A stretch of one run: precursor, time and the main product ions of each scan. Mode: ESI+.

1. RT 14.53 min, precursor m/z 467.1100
467.1084 100
464.3082 1
433.1883 2
396.1894 1
386.3004 2
324.9940 1
300.3292 1
299.3063 1
298.3111 6
287.2531 2
282.0793 1
280.2691 1
269.2698 1
265.0832 4
257.2724 1
250.1825 1
242.2570 1
242.0572 1
112.0690 2
93.0733 1
88.0847 1

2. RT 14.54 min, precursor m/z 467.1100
467.1056 100
394.0298 2
385.1866 3
378.2226 3
298.3213 7
280.0955 2
278.1017 3
269.2604 2
240.2431 2
230.2561 3
226.0520 3
224.1501 3
220.9324 2
208.9786 2
204.1446 2
200.2429 3
200.1084 3
199.0665 2
191.9688 2
182.1057 2
174.0371 4
145.1511 2
144.0662 2
98.1004 2

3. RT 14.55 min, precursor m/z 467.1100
467.1109 100
423.3917 4
411.1895 5
388.0964 4
377.0560 5
298.3163 14
268.0598 4
241.0461 5
215.2546 5
210.1936 4
202.2422 4
200.2430 10
167.0386 5
148.1204 6
132.0537 4
116.1087 4
112.0775 5

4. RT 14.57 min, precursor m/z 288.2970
248.9817 11
240.9487 4
227.2639 3
226.2593 6
222.9490 3
221.2665 10
217.0648 3
192.9874 3
185.2326 4
180.9832 3
178.9698 7
124.0883 3
123.0783 3
118.0738 4
106.0900 77
104.0741 5
102.0962 7
89.0736 4
88.0789 100
88.0249 3
86.0622 3
85.1048 7
85.0190 4
74.0617 3
72.0937 3
71.0753 4
70.0686 32

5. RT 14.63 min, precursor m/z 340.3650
340.3658 100
338.3678 3
320.3337 3
298.1112 3
296.3052 7
269.1456 5
258.2237 5
242.2533 5
228.2478 4
228.2370 8
161.0706 4
150.1395 4
144.1451 3
141.0551 3
130.1268 3
116.1113 7
106.0891 5
102.0944 23
100.0733 3
97.1047 12
96.0929 5
95.0863 9
94.0757 3
91.0612 4
90.0794 4
89.0825 8
88.0788 43
88.0230 14
84.0892 14
84.0588 6
83.0506 10
74.0620 13
72.0846 8
71.0907 7
71.0509 5
69.0744 3

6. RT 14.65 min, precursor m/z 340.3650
340.3619 100
324.1538 7
296.3190 5
265.7469 5
256.2940 6
251.0001 5
242.2597 5
229.2334 5
214.2130 5
200.2072 6
172.1768 7
163.1544 8
144.1463 9
143.0778 14
136.1201 5
135.0449 7
117.0682 6
116.1071 5
111.0884 9
107.0917 13
106.0894 12
102.0941 30
100.0785 20
97.1026 6
95.0874 10
93.1021 7
93.0717 12
92.0645 5
88.0770 57
84.0914 5
84.0837 6
81.0708 8
79.0571 11
74.0623 10
71.0465 13
67.0572 8

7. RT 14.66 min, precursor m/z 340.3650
340.3650 100
298.3175 4
297.3380 6
296.3376 4
296.2926 12
273.2261 4
270.2801 4
256.2747 7
214.2243 5
172.1816 4
170.1537 7
144.1405 4
136.1225 4
130.1272 4
125.0962 4
117.0478 4
116.1093 14
107.0891 8
103.1003 6
102.0964 12
101.0846 4
95.0874 4
93.0703 12
88.0785 38
88.0254 6
85.0673 4
83.0869 4
81.0720 4
78.0408 4
74.0642 16

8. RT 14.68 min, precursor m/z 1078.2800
1078.2815 100
1057.5271 1

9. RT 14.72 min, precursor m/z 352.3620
352.3643 100
270.0693 1
213.0185 1
212.0152 1
170.1610 1
157.1454 1
156.1431 3
142.1257 2
140.1122 1
112.0786 1
87.1035 2
86.0997 29
84.0825 1
69.0717 1

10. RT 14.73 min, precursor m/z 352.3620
352.3636 100
270.0599 1
170.1579 1
156.1380 2
142.1250 2
130.9498 1
127.1060 1
113.0829 1
112.0790 1
87.1028 1
86.0990 22
84.0828 2

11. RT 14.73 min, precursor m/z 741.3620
702.4644 8
702.4448 6
702.4157 7
701.4400 100
699.6613 8
598.0710 19
585.4634 11
471.2234 7
461.3391 6
417.1878 13
373.2025 8
363.2158 8
349.1964 13
343.0111 13
325.9827 7
311.1036 7
282.0637 11
281.0728 6
265.0310 8
265.0108 6
255.1888 6
249.1131 6
211.0509 11
209.0570 7
209.0309 7
207.0404 8
196.0396 22
195.0559 47
194.0610 16
184.8255 7
149.0736 6
149.0504 11
147.0681 15
132.0480 15
95.0921 7
73.0518 6

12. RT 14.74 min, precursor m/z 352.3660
352.3635 100
350.3298 1
212.0127 1
156.1429 2
142.1289 2
140.1122 1
112.0757 1
87.1023 1
86.0995 27
84.0850 1

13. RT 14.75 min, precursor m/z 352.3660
352.3646 100
212.0141 1
184.1747 1
170.1577 1
156.1458 2
154.1284 1
142.1263 2
140.1085 1
112.0780 1
87.1028 2
86.0996 29
84.0828 1
69.0737 1

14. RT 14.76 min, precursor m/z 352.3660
352.3637 100
170.1601 1
156.1401 2
142.1297 1
140.1110 1
95.0886 1
87.1025 2
86.0991 26
84.0878 1
73.0470 1
69.0738 1

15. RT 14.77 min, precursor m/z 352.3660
352.3642 100
270.0708 1
250.9735 1
170.1584 1
157.1451 1
156.1419 1
142.1287 3
140.1125 1
129.9504 1
112.0801 1
95.0884 1
87.1012 1
86.1000 23
85.0877 1
84.0819 2
69.0732 1

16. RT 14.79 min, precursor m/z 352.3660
352.3642 100
270.7532 1
253.0429 1
213.0083 1
212.0120 2
156.1398 2
146.9896 1
142.1234 1
140.1119 1
119.0980 1
118.0716 1
112.0788 1
105.9579 1
95.0907 1
87.1021 1
86.1003 19
84.0836 2
77.0412 1
61.0065 1

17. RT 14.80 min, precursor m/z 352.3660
352.3636 100
312.3491 1
299.0897 1
270.0638 3
268.9853 1
253.0379 1
245.1264 1
229.0426 1
227.0717 1
213.0180 1
212.9986 1
212.9492 1
192.0953 1
170.1586 1
148.0850 1
142.1274 2
140.1078 1
127.1073 1
112.0817 1
109.1094 1
95.0897 2
87.1029 3
86.0994 24
84.0907 1
84.0829 1
75.0316 1

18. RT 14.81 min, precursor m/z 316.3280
316.3299 88
302.1490 5
300.1187 6
299.3211 11
298.3168 23
279.1500 9
279.1002 7
275.9283 6
273.3115 6
269.1826 5
237.1118 11
236.1030 6
230.0903 5
213.1218 6
198.0582 5
174.1324 5
159.0979 11
149.0842 15
146.9442 6
132.9062 5
124.1044 5
120.9220 11
118.9196 10
108.0920 5
108.0459 18
106.0886 72
102.0942 6
98.9607 5
91.0544 6
88.0798 100
85.1083 9
79.0569 7
70.0707 12

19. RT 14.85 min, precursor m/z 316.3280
299.3294 6
298.3173 24
275.0683 5
272.2978 10
254.2810 16
220.1970 5
214.1300 5
197.1153 5
193.8694 5
163.1150 5
124.9628 5
120.9178 11
119.0862 7
116.9121 5
113.9256 5
109.1103 7
106.0910 100
106.0706 6
102.0936 5
88.0788 96
83.0893 6
72.0916 5
71.0876 5
70.0691 25
57.0745 5

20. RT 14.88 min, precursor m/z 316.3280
299.3227 16
298.3102 9
277.1476 5
276.9248 7
272.3045 6
185.0699 4
174.1187 5
161.0180 4
154.9793 7
136.9051 5
134.0961 7
120.9193 4
111.9301 7
106.0888 100
102.0948 15
98.9685 14
88.0788 59
85.1050 9
82.9777 4
71.0904 19
70.0689 13
57.0709 4

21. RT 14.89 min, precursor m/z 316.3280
316.3251 79
298.3200 26
272.2939 11
256.9482 5
215.1060 5
213.1160 5
212.2042 4
201.1037 8
174.0719 5
170.9953 4
130.0661 6
129.0801 5
118.9101 7
109.0337 5
107.0777 4
106.0919 66
102.0984 5
89.0808 7
88.0786 100
85.1032 6
71.0885 5
70.0690 39

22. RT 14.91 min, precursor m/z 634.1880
634.1786 100
632.1727 2
404.2822 1
346.2559 1
225.0527 1
212.0128 2
174.8312 1
73.0534 1

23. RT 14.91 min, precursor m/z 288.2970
271.2905 3
270.2806 9
256.1722 3
254.9484 4
252.9550 6
250.9838 10
250.9676 16
248.9980 10
244.2650 7
222.9433 3
222.9318 7
209.1467 6
207.0038 9
205.1080 3
193.9832 6
192.9957 3
179.0174 4
179.0048 4
159.0034 3
148.0889 4
132.9762 8
129.0759 3
127.0742 4
124.0924 4
121.9231 3
118.0979 5
109.0798 3
106.0892 69
102.0982 4
92.0287 3
88.0798 100
86.1093 4
86.0739 4
85.1042 4
79.0649 3
70.0684 39

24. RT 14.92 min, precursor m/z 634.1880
634.1802 100
632.1733 3
305.1017 1
181.0941 1
149.0448 1

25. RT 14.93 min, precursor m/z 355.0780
338.2263 4
323.0168 5
282.2738 13
270.9193 5
269.0064 5
268.9799 18
268.0147 25
267.0045 100
256.9327 11
254.9347 29
253.9634 4
253.9469 5
252.9616 45
251.9683 15
250.9753 77
240.9512 8
222.9368 25
222.7428 4
207.0825 5
207.0379 4
206.0163 5
197.1338 5
196.9798 4
179.9801 6
178.9619 10
144.0868 4
116.0568 10
114.1292 4
114.0937 4
114.0782 4
107.0911 4
88.0263 9
87.0459 6
84.0902 5
75.0482 5
73.0499 91

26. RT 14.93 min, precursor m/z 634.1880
634.1807 100
620.8407 1
385.0462 1
303.0981 1
249.0380 1
95.0918 1

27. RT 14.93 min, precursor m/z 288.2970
288.2954 31
270.2980 5
270.2835 3
267.0663 4
262.2071 3
256.9149 3
252.9468 2
250.9864 4
250.9652 12
248.9903 15
244.2783 3
223.0690 4
222.9856 3
222.9420 11
206.9894 3
204.0913 6
194.9630 3
192.9835 4
191.9792 4
179.0041 2
178.9672 13
133.0634 2
132.9845 2
121.9160 3
115.9642 4
107.0908 3
106.0896 70
103.0958 8
102.0941 10
98.0994 3
95.0860 2
89.0824 6
88.0788 100
86.0609 4
70.0671 11
53.0394 6

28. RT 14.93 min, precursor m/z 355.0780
355.0784 5
350.3599 5
270.9645 12
269.0190 6
268.9847 38
267.0058 71
261.9492 8
258.8788 6
255.1801 6
254.9514 11
253.9584 18
252.9690 24
252.9493 47
252.0906 9
251.9762 29
251.9624 11
250.9748 100
250.9612 25
222.9458 18
208.0395 10
196.9805 12
195.2437 5
192.9212 8
191.0087 6
178.9657 17
151.8692 5
129.0975 6
125.1044 4
116.0550 13
99.0620 5
97.1071 4
87.0460 4
75.0473 10
74.0547 5
74.0466 7
73.0513 64

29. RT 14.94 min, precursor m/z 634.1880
634.1795 47
633.2817 1
633.1793 100

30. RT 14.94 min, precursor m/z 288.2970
288.2932 40
271.2900 4
270.2850 6
270.2434 5
269.0038 3
267.0087 12
252.9683 3
250.9761 21
249.0322 8
249.0028 14
244.2608 14
242.2397 8
240.9487 4
222.9391 10
212.9766 4
204.1449 4
203.0057 8
178.9685 12
176.9879 3
162.1051 3
153.0147 4
149.9988 4
145.0795 7
141.1865 4
132.9097 3
106.0889 92
102.0983 6
89.0852 4
88.0870 21
88.0786 100
80.0667 3
71.0884 12
70.0681 36
68.0508 3
58.0636 3
57.0702 3

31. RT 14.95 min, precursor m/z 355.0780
324.2789 24
272.3017 4
271.9614 4
270.9807 15
270.9594 3
269.9788 3
269.1427 6
269.0090 8
268.9890 38
268.0188 3
268.0049 12
267.0049 78
256.9267 3
255.9385 3
253.9591 15
252.9568 41
251.9792 9
250.9733 79
249.3005 3
240.9594 11
227.2701 3
226.9191 4
226.8994 6
211.0505 3
207.0468 3
178.9773 3
177.8381 3
148.8314 5
135.1209 3
133.1076 3
129.0791 3
116.0561 9
88.0202 3
85.0533 3
74.0488 6
73.0492 100

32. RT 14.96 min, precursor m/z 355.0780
288.0162 4
269.0157 4
268.9919 12
267.9999 37
267.0017 86
256.9086 5
255.0592 5
254.9487 25
253.9658 11
252.9590 56
251.9730 22
251.0113 13
250.9735 87
240.9528 4
230.2027 5
225.0505 5
225.0344 14
224.9172 4
222.9907 4
222.9445 7
207.0514 4
207.0082 12
194.9662 3
192.9840 4
178.9595 9
141.0746 4
121.1081 5
116.0583 6
101.0441 8
97.0657 4
95.0875 4
88.0267 4
83.0918 5
75.0434 4
73.0502 100
72.0461 12

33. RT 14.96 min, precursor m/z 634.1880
634.1797 100
632.2159 1
211.0381 1
149.0434 1
147.0651 2
95.0904 1

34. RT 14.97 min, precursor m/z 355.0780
296.2939 4
286.0218 10
275.2809 6
270.9798 6
268.9914 48
268.0313 5
267.0018 100
253.9679 5
253.9488 19
252.9852 4
252.9576 24
252.1297 9
251.9693 29
251.0631 4
251.0494 5
250.9843 19
250.9663 93
240.9483 4
227.9107 4
223.9459 4
222.9563 5
222.9364 14
194.9559 4
192.9786 4
180.9485 4
178.9557 20
134.0203 7
121.0783 4
116.0574 39
97.0530 17
95.0860 5
88.0254 5
87.0510 4
83.0942 4
74.0522 17
73.0508 85

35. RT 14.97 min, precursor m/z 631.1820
631.1819 100
268.9928 1

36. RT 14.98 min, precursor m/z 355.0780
311.3066 5
298.3114 5
297.1257 4
285.0008 5
271.9603 4
270.9561 12
269.0029 12
268.9824 12
268.0024 23
267.0127 51
256.9381 4
255.9432 5
254.9549 12
254.9353 11
253.9535 7
253.9431 7
252.9723 13
252.9585 18
252.9470 17
251.9760 8
250.9701 100
222.9434 12
211.9539 7
207.0055 4
191.0106 5
179.9739 5
178.9699 24
169.0852 6
166.1649 5
148.0275 8
116.0590 18
103.9548 5
88.0234 15
83.0941 7
74.0491 4
73.0511 79

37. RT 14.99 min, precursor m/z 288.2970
286.2706 5
270.2925 11
270.2724 17
270.2503 3
267.0065 5
258.1151 4
256.9108 3
250.9765 18
249.9929 3
248.9969 6
244.2567 3
222.9384 6
212.2433 3
211.0067 8
210.9065 8
205.0135 3
191.9842 3
188.0742 3
188.0039 4
186.0856 4
178.9778 3
162.0939 3
151.0748 3
149.1002 3
115.0571 5
107.0959 3
106.0894 100
102.0942 10
90.0826 4
89.0824 4
88.0784 75
85.1069 7
71.0923 7
71.0854 3
70.0679 46
68.0508 6

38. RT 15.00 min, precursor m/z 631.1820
631.1825 100
586.5149 1
538.0000 1
524.8788 1
469.9561 1
393.2471 1
375.3137 1
268.9987 1
264.2759 1
223.0746 1
74.0487 1

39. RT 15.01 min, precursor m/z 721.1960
721.1957 100
589.8881 1
343.7066 1
283.0624 1
268.0121 1

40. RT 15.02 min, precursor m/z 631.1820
631.1824 100
624.5604 1
621.6354 1
621.3331 1
587.4997 1
587.4153 1
586.4734 1
516.1895 1
499.2214 1
488.5816 1
466.3704 1
440.2241 1
376.2495 1
321.2094 1
320.9740 1
301.0704 2
283.0481 1
282.2804 1
278.1116 2
270.9886 1
264.2663 1
244.2613 1
225.0572 1
221.1288 1
211.0969 1
193.9906 1
149.0627 1
149.0477 1
135.1156 1
95.0969 1
